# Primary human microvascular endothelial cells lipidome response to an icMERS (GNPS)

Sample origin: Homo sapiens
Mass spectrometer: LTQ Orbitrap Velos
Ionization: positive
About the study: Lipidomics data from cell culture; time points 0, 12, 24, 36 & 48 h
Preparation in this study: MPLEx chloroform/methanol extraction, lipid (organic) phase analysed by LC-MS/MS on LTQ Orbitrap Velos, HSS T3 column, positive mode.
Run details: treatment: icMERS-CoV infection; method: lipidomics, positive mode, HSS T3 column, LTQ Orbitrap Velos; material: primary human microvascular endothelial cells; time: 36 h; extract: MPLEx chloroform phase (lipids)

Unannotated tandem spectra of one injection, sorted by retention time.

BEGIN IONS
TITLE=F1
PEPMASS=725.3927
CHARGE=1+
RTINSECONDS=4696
333.412 30
340.109 15
351.410 100
361.384 3
364.372 21
365.352 11
386.349 4
552.557 3
580.799 11
594.775 5
608.826 87
609.631 3
627.572 6
648.656 4
666.728 4
690.784 4
706.999 10
707.737 19
708.559 55
709.616 4
720.858 10
END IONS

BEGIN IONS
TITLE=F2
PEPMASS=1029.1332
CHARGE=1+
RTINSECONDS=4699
239.214 5
267.265 5
356.354 5
757.608 3
897.152 3
993.349 3
994.200 3
999.062 9
1010.324 5
1011.529 58
1012.254 100
END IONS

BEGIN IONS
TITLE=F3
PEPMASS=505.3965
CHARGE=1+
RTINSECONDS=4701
127.839 6
137.108 6
157.206 8
174.119 7
184.873 5
195.220 9
250.236 15
255.056 6
269.122 7
299.184 9
347.347 6
357.307 7
375.252 14
393.904 9
429.306 16
443.270 6
444.788 19
445.416 9
446.323 11
447.164 12
448.026 11
469.473 5
481.949 8
487.498 100
488.400 32
489.342 25
497.267 12
502.151 6
END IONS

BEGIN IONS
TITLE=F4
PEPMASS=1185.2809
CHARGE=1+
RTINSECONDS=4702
259.299 8
437.380 8
527.469 7
538.718 5
624.788 16
820.951 6
899.378 8
934.063 7
955.138 5
973.055 6
1016.802 5
1032.052 6
1042.254 6
1054.388 6
1059.074 6
1063.346 5
1065.471 5
1100.132 7
1109.446 25
1125.233 5
1132.375 17
1141.450 6
1150.449 19
1151.487 5
1167.517 47
1168.505 100
1169.333 7
1170.133 9
END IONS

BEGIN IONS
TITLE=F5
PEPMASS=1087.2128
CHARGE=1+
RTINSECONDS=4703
523.545 7
590.875 9
653.136 8
665.652 7
668.502 7
713.028 15
729.589 8
739.509 9
763.100 12
778.966 11
868.012 9
890.857 11
923.070 7
926.741 6
945.246 6
990.143 23
1013.610 11
1016.286 7
1033.688 6
1041.574 13
1042.208 10
1044.940 16
1052.323 11
1057.501 33
1068.038 13
1069.489 92
1070.364 100
1084.213 8
END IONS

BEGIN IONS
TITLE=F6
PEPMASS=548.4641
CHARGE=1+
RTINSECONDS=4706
155.178 9
179.036 13
180.177 8
181.022 8
193.214 9
220.067 8
270.310 18
313.329 34
330.278 9
340.077 10
349.386 10
361.702 8
380.828 8
385.450 10
401.469 15
460.314 9
461.400 10
475.423 16
484.221 9
486.281 9
488.249 18
490.514 81
491.400 34
530.651 63
531.452 100
532.428 21
539.253 31
539.960 12
END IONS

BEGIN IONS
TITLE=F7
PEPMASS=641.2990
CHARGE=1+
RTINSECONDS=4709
249.294 6
267.325 53
340.022 25
524.760 11
622.447 4
624.155 100
END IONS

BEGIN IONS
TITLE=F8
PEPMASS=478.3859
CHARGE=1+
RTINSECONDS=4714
167.967 9
189.141 5
237.196 3
263.111 4
281.161 4
306.358 6
327.320 3
348.204 3
361.274 4
377.194 7
387.429 4
391.352 5
406.112 6
418.714 4
419.422 10
420.252 12
421.309 21
423.467 6
433.214 7
434.680 4
438.343 4
442.447 9
443.382 7
444.324 7
458.005 4
460.340 100
461.314 65
462.369 6
END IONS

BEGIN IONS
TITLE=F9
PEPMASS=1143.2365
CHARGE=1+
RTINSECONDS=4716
1108.292 5
1126.218 100
1126.896 5
END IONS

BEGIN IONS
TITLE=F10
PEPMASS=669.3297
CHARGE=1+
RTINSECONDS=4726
181.138 4
277.272 7
295.241 73
311.350 4
312.373 4
339.979 29
552.712 34
650.953 13
652.252 100
END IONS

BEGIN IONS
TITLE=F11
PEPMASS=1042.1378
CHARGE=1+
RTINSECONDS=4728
236.165 6
301.328 4
323.346 4
324.393 13
490.292 6
582.540 7
633.970 7
653.730 9
660.932 8
688.697 8
744.685 10
750.029 7
771.452 6
785.586 6
808.169 10
850.536 7
901.125 5
958.713 5
973.279 6
983.948 6
988.015 9
1005.213 10
1007.703 5
1009.334 24
1014.365 8
1026.332 100
1027.167 99
1036.835 6
END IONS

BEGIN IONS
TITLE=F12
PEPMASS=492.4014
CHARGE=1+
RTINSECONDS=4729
152.122 7
179.067 6
224.058 20
268.212 8
307.357 7
335.370 12
338.369 6
361.307 8
380.213 9
383.435 7
391.221 6
415.215 6
418.758 5
419.850 8
429.354 6
432.382 49
433.386 18
434.343 53
434.984 11
436.098 6
437.177 14
447.446 100
449.407 16
452.414 32
456.437 10
474.552 72
475.474 76
490.463 6
END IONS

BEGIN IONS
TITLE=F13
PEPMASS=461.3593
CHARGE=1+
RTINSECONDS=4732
85.105 47
141.151 96
149.067 12
155.144 72
289.278 100
301.912 4
303.133 96
307.218 41
321.217 36
443.351 9
444.321 4
END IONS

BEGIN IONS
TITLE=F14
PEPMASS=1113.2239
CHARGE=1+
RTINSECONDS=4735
267.304 8
337.262 6
347.303 4
486.314 5
491.680 4
558.023 3
604.113 4
765.844 3
800.805 3
803.010 4
829.993 3
842.094 9
854.989 6
860.843 6
964.217 4
1025.698 4
1040.589 4
1050.275 5
1053.206 4
1054.115 3
1055.395 11
1058.685 5
1070.859 4
1078.261 9
1094.311 26
1095.315 58
1096.355 100
END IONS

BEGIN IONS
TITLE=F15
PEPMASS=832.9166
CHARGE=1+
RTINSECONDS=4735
124.999 6
184.072 100
282.314 3
300.325 46
338.376 29
832.919 10
END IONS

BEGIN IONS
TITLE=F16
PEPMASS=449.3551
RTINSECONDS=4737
85.117 36
99.125 28
141.103 95
142.130 74
149.124 6
149.958 4
289.093 25
290.135 100
291.161 92
307.073 3
308.232 26
309.195 39
351.137 3
371.158 4
393.220 4
431.379 20
432.300 5
END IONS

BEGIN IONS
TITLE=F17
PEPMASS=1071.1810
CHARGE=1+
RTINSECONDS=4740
211.165 4
225.241 8
309.300 4
725.793 3
1036.458 5
1052.397 12
1053.743 77
1054.431 100
END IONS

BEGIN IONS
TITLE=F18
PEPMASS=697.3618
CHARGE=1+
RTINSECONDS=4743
305.356 12
311.294 4
323.340 80
339.990 23
552.739 4
580.682 18
678.853 10
680.219 100
END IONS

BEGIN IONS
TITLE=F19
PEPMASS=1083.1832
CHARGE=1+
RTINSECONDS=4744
243.098 4
322.255 4
350.428 4
395.448 6
487.463 4
617.526 3
646.879 5
657.448 5
729.976 6
799.752 9
827.032 5
831.711 20
842.023 8
851.708 4
858.554 5
885.157 4
954.029 6
970.297 5
972.130 10
997.070 5
1024.872 9
1026.200 4
1038.587 5
1047.306 4
1049.215 20
1050.407 8
1066.248 56
1067.266 100
END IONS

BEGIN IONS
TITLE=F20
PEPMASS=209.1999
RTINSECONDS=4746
139.150 10
149.048 100
167.006 49
191.074 74
END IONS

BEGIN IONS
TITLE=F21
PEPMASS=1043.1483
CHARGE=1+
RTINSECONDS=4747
227.190 7
367.305 4
386.928 7
570.916 4
657.530 5
676.010 5
687.730 9
715.847 8
743.775 4
781.768 4
844.250 4
846.992 4
849.756 9
859.295 6
924.102 7
928.207 3
930.043 4
943.915 5
955.218 4
957.610 4
962.345 7
985.212 8
1007.302 10
1008.356 21
1009.312 5
1025.261 93
1026.195 100
1027.995 5
END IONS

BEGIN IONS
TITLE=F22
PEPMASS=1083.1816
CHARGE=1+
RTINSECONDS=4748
104.871 6
109.100 11
112.135 8
121.064 6
123.851 5
126.947 6
184.072 10
527.874 6
527.900 6
539.332 7
600.247 7
658.966 7
836.331 7
844.755 9
947.759 7
1071.126 8
1083.185 100
END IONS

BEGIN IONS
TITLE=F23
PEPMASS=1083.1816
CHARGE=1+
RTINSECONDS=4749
365.349 4
383.430 4
592.360 3
701.422 3
789.943 5
831.777 7
868.273 3
873.190 4
968.100 3
983.455 3
985.255 5
986.119 4
1023.307 9
1024.268 3
1025.500 6
1026.442 6
1030.806 4
1033.362 5
1047.137 11
1048.273 39
1065.271 59
1066.331 100
1067.266 7
END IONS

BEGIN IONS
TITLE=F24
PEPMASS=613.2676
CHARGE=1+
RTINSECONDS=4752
239.184 36
340.005 19
356.120 4
357.163 8
358.151 10
557.519 5
577.197 3
594.753 6
596.145 100
END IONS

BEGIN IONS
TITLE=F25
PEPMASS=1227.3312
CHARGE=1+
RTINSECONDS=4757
309.251 6
509.444 4
525.298 5
527.350 3
545.711 4
560.700 7
638.112 7
639.613 7
763.838 6
779.603 6
907.845 3
930.622 7
968.187 8
1066.116 7
1087.288 6
1090.599 4
1105.611 4
1106.886 4
1147.188 3
1151.661 19
1174.436 9
1192.495 11
1195.599 10
1208.791 6
1209.763 77
1210.443 100
1211.439 4
1225.428 7
END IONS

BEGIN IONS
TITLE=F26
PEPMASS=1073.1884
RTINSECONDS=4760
246.295 4
282.949 5
538.037 8
549.768 11
566.714 7
590.527 5
641.745 14
646.627 6
659.695 6
689.493 4
737.102 6
815.600 4
816.441 4
829.641 8
890.013 6
890.800 5
938.072 5
972.477 11
999.295 8
1000.117 4
1017.258 10
1033.148 10
1036.878 5
1037.963 8
1043.486 6
1055.511 55
1056.203 83
1073.185 100
END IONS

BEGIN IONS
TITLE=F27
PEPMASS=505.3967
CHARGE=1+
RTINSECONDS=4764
125.135 11
137.063 36
217.099 9
222.188 13
252.009 10
269.198 10
275.182 14
279.341 10
281.143 21
318.153 12
322.332 15
347.256 14
375.418 16
415.183 10
416.823 17
418.406 10
429.373 18
431.446 9
435.445 14
445.199 13
447.351 28
448.478 11
455.375 12
462.473 10
471.536 10
487.596 68
488.346 54
496.990 100
END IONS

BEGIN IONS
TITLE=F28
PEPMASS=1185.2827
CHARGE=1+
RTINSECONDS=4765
1167.136 6
1168.361 100
END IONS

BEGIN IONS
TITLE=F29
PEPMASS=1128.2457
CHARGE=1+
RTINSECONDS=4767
341.891 14
355.291 37
356.327 32
429.041 10
430.230 15
470.370 14
507.445 10
541.342 12
571.884 10
604.779 12
784.883 11
822.126 13
846.722 12
938.303 12
1008.834 13
1022.309 22
1045.372 16
1046.062 14
1055.134 10
1069.723 17
1082.283 10
1083.273 16
1084.299 13
1094.431 24
1095.214 11
1110.254 27
1111.465 100
1112.263 78
END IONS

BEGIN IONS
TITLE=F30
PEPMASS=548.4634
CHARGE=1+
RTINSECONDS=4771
179.135 23
205.182 5
214.093 4
219.215 6
253.149 5
264.259 9
292.235 5
300.887 5
306.200 9
323.241 5
348.432 5
362.851 5
379.045 9
419.907 6
485.452 6
488.375 11
489.312 8
490.400 75
491.366 22
492.359 8
506.292 6
516.521 6
519.656 6
521.211 12
530.552 51
531.495 100
532.379 9
539.903 9
END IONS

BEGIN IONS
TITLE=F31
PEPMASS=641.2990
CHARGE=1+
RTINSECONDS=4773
267.331 41
340.080 16
524.583 4
581.309 3
622.542 7
624.157 100
END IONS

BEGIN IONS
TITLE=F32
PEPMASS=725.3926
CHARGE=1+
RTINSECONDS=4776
165.102 3
277.283 4
340.118 18
351.288 83
352.181 7
361.237 6
362.330 6
392.286 3
594.778 9
608.824 100
627.621 14
638.480 6
651.624 3
666.606 14
690.511 5
702.855 3
706.291 4
706.928 11
708.185 48
END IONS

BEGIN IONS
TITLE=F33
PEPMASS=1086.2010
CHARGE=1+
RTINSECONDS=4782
283.328 5
451.517 7
558.633 3
630.544 3
681.796 4
841.038 3
841.843 5
894.006 4
903.831 7
966.918 7
976.100 4
1025.933 3
1026.810 5
1028.702 3
1043.207 5
1051.277 7
1055.404 4
1056.082 8
1068.282 31
1069.232 100
1086.196 67
END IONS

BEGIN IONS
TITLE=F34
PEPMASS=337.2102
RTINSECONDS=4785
99.078 25
115.147 48
159.138 21
164.920 28
171.105 33
191.162 26
211.007 33
222.267 28
225.285 28
238.300 61
245.242 32
249.234 69
253.287 12
266.162 100
269.104 38
275.269 32
281.265 35
291.135 21
295.276 58
302.146 56
303.244 72
309.331 20
320.396 89
321.283 67
END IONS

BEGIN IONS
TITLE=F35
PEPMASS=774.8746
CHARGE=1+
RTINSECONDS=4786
774.446 1
774.511 1
774.574 1
774.637 1
774.876 100
775.096 1
775.163 1
775.226 1
775.294 1
775.358 1
END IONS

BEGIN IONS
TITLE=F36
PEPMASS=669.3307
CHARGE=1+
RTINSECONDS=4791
277.348 8
283.321 4
295.232 84
295.961 4
340.012 18
552.658 28
609.550 3
651.461 23
652.322 100
END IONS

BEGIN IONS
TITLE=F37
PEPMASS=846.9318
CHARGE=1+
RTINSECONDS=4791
184.073 13
296.330 5
338.375 11
356.387 100
534.594 10
590.657 20
828.917 8
846.933 45
END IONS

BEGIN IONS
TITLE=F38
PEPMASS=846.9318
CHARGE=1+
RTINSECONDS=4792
338.375 3
356.410 100
END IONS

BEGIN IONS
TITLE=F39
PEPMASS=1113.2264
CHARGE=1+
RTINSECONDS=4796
225.158 7
239.164 3
307.375 4
309.331 3
433.891 4
520.714 4
553.968 4
605.680 3
753.907 6
767.749 4
799.977 3
843.909 5
866.158 5
959.272 4
1053.895 4
1077.894 4
1094.208 16
1095.495 51
1096.321 100
END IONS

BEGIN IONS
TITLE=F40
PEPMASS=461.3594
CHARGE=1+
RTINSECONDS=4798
99.087 44
113.056 8
141.117 79
149.054 7
155.124 64
289.110 100
303.146 85
307.147 43
321.311 31
END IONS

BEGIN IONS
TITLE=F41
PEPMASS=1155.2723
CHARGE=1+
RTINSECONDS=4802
314.339 10
445.254 5
493.034 7
564.943 10
733.759 10
742.874 20
771.869 7
789.959 7
816.738 22
821.775 15
950.229 16
955.056 12
969.210 11
985.337 12
1006.019 9
1013.386 15
1023.639 14
1025.076 13
1030.202 16
1034.734 13
1047.328 25
1079.298 12
1095.411 23
1099.644 7
1108.791 4
1136.228 8
1137.442 91
1138.506 100
END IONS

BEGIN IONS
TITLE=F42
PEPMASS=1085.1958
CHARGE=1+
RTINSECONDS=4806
406.368 5
503.435 4
591.743 4
619.764 4
774.746 4
786.369 4
798.843 4
833.751 5
844.184 4
875.709 3
917.011 6
944.682 6
997.483 9
1023.071 3
1026.190 4
1027.355 6
1050.062 9
1051.294 3
1066.297 5
1067.448 69
1068.375 100
END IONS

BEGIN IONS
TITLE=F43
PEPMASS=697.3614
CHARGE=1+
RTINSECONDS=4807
305.349 11
311.300 10
323.323 84
339.974 13
481.192 4
580.735 26
599.564 3
610.615 3
639.654 4
678.893 15
680.243 100
687.000 3
END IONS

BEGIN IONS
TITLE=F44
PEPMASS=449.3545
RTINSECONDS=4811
85.061 42
99.099 26
100.102 16
141.062 94
142.127 61
149.183 4
150.015 4
289.180 27
290.178 89
291.256 100
307.303 6
308.242 31
309.231 24
337.302 3
391.359 8
431.404 15
432.449 5
449.352 37
END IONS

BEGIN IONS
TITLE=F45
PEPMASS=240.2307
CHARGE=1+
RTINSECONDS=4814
86.077 23
100.098 75
101.039 4
121.051 6
125.167 6
126.128 6
133.986 13
138.156 4
140.178 4
152.180 21
164.202 24
179.093 6
181.191 100
182.055 76
183.201 21
194.163 54
199.166 4
208.113 5
222.150 31
223.214 33
END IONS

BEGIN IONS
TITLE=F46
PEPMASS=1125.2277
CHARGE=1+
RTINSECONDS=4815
474.519 6
476.466 6
503.703 12
585.400 5
604.785 8
658.855 10
677.897 7
688.752 11
707.538 11
755.866 6
782.465 7
804.285 6
869.964 10
884.137 5
912.629 6
928.123 9
937.690 9
945.910 9
968.296 12
1008.049 6
1013.204 15
1048.214 6
1066.210 8
1067.525 17
1068.139 17
1091.472 44
1108.486 44
1109.396 100
END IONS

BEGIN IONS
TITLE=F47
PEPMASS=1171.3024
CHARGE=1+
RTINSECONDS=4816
254.172 7
426.404 21
558.718 26
578.342 28
591.664 39
619.728 23
667.449 22
675.605 15
756.690 17
870.108 13
882.047 25
884.530 5
919.633 10
940.521 27
974.290 13
979.118 6
1017.093 10
1032.218 19
1035.947 7
1112.057 20
1127.987 24
1136.456 23
1152.918 32
1154.373 100
END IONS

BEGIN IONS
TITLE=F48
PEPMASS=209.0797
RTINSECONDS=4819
149.118 100
167.062 65
191.034 88
END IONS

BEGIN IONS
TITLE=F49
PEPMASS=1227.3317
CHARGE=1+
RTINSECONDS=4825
1192.419 5
1210.409 100
END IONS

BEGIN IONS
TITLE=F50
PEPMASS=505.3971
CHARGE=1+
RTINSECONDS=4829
169.174 6
191.233 8
194.202 8
209.254 20
215.170 10
223.114 10
279.185 11
282.145 5
283.081 12
307.000 6
321.278 10
343.009 8
350.190 7
353.415 5
359.031 12
376.331 6
408.223 6
418.205 8
445.328 14
447.231 12
470.521 6
475.418 5
477.525 20
478.403 8
487.545 100
488.388 32
489.342 14
497.213 91
END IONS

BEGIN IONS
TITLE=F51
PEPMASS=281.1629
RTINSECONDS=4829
104.925 12
134.880 11
149.023 57
150.026 100
151.027 91
212.264 11
246.136 14
251.262 11
264.191 12
END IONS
